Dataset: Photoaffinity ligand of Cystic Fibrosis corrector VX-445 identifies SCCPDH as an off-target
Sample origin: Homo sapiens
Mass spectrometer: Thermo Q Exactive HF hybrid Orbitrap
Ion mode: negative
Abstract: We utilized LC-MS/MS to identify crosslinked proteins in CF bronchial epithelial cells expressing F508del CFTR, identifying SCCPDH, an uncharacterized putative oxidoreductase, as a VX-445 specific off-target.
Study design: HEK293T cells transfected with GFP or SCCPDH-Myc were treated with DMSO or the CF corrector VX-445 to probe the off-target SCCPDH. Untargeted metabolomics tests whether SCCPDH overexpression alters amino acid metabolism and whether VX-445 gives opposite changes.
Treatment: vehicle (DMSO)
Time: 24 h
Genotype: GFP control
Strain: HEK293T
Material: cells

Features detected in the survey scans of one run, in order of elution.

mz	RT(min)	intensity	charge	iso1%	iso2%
78.959	8.20	1.3e5	-	-	-
138.984	8.20	1.0e5	-	-	-
500.073	8.21	4.2e4	1	19	-
543.115	8.21	2.3e4	-	-	-
521.133	8.22	1.8e5	1	19	5
215.052	8.22	6.1e4	-	-	-
480.095	8.22	2.3e4	-	-	-
686.143	8.23	4.7e4	-	-	-
615.168	8.23	2.4e4	-	-	-
202.997	8.24	4.6e4	-	-	-
179.055	8.24	2.2e5	-	-	-
152.996	8.25	2.8e4	-	-	-
334.997	8.26	2.6e4	-	-	-
306.174	8.26	2.6e4	-	-	-
273.017	8.26	2.4e4	-	-	-
138.984	8.26	2.0e5	-	-	-
112.985	8.27	2.2e5	-	-	-
202.997	8.27	6.5e4	-	-	-
406.002	8.27	6.4e4	-	-	-
920.246	8.27	3.2e4	1	48	-
390.870	8.27	2.4e4	-	-	-
116.928	8.27	9.1e4	-	-	-
367.003	8.27	3.1e4	-	-	-
381.019	8.27	2.9e4	-	-	-
463.022	8.27	2.7e4	-	-	-
635.143	8.28	1.5e5	1	27	-
252.994	8.28	4.2e4	-	-	-
168.981	8.28	3.4e4	-	-	-
254.078	8.28	3.1e4	-	-	-
111.008	8.28	2.9e4	-	-	-
273.092	8.28	2.8e4	-	-	-
474.059	8.28	2.2e4	-	-	-
146.045	8.28	1.9e5	-	-	-
317.007	8.28	4.2e4	-	-	-
249.019	8.28	2.7e4	-	-	-
231.931	8.29	1.9e5	-	-	-
447.004	8.29	5.3e4	-	-	-
288.066	8.29	4.3e4	-	-	-
232.932	8.29	3.3e4	-	-	-
667.080	8.29	3.1e4	-	-	-
201.001	8.29	2.6e4	-	-	-
481.013	8.29	2.3e4	-	-	-
666.073	8.29	2.2e4	-	-	-
128.034	8.29	1.7e5	-	-	-
307.075	8.29	1.3e5	-	-	-
476.074	8.29	5.4e4	-	-	-
217.013	8.29	2.3e4	-	-	-
331.022	8.29	2.2e4	-	-	-
272.089	8.30	2.1e5	-	-	-
76.521	8.30	1.1e5	-	-	-
115.003	8.30	4.5e4	-	-	-
226.994	8.30	3.2e4	-	-	-
426.036	8.30	2.3e4	-	-	-
76.521	8.30	5.7e4	-	-	-
700.157	8.30	4.0e4	-	-	-
240.051	8.30	2.4e4	-	-	-
146.938	8.30	3.9e4	-	-	-
390.029	8.30	2.7e4	-	-	-
417.000	8.30	2.4e4	-	-	-
128.034	8.31	2.1e5	1	10	-
116.928	8.31	2.0e5	-	-	-
167.997	8.31	9.7e4	-	-	-
675.122	8.31	7.2e4	-	-	-
367.105	8.31	6.2e4	-	-	-
359.996	8.31	5.2e4	-	-	-
120.993	8.31	3.5e4	-	-	-
204.033	8.31	3.3e4	-	-	-
982.207	8.31	2.7e4	-	-	-
336.993	8.31	2.6e4	-	-	-
346.997	8.31	2.5e4	-	-	-
343.006	8.31	2.3e4	-	-	-
278.993	8.31	2.3e4	-	-	-
128.996	8.31	2.3e4	-	-	-
354.994	8.31	2.2e4	-	-	-
160.043	8.31	2.2e4	-	-	-
138.984	8.31	2.3e5	-	-	-
351.070	8.31	1.6e5	1	9	-
404.053	8.31	9.9e4	1	16	-
125.024	8.31	5.3e4	-	-	-
572.258	8.31	5.1e4	1	25	-
187.941	8.31	5.0e4	-	-	-
291.049	8.31	4.3e4	-	-	-
329.062	8.31	4.2e4	-	-	-
261.003	8.31	3.7e4	-	-	-
299.016	8.31	3.6e4	-	-	-
111.008	8.31	3.3e4	-	-	-
194.988	8.31	3.3e4	-	-	-
146.987	8.31	3.2e4	-	-	-
228.996	8.31	3.2e4	-	-	-
99.009	8.31	2.9e4	-	-	-
311.000	8.31	2.9e4	-	-	-
655.147	8.31	2.8e4	-	-	-
344.032	8.31	2.5e4	-	-	-
180.059	8.32	2.2e5	1	19	-
135.029	8.32	6.7e4	-	-	-
235.003	8.32	5.2e4	-	-	-
166.974	8.32	3.7e4	-	-	-
159.077	8.32	2.5e4	-	-	-
136.964	8.32	2.3e4	-	-	-
445.031	8.32	2.2e4	-	-	-
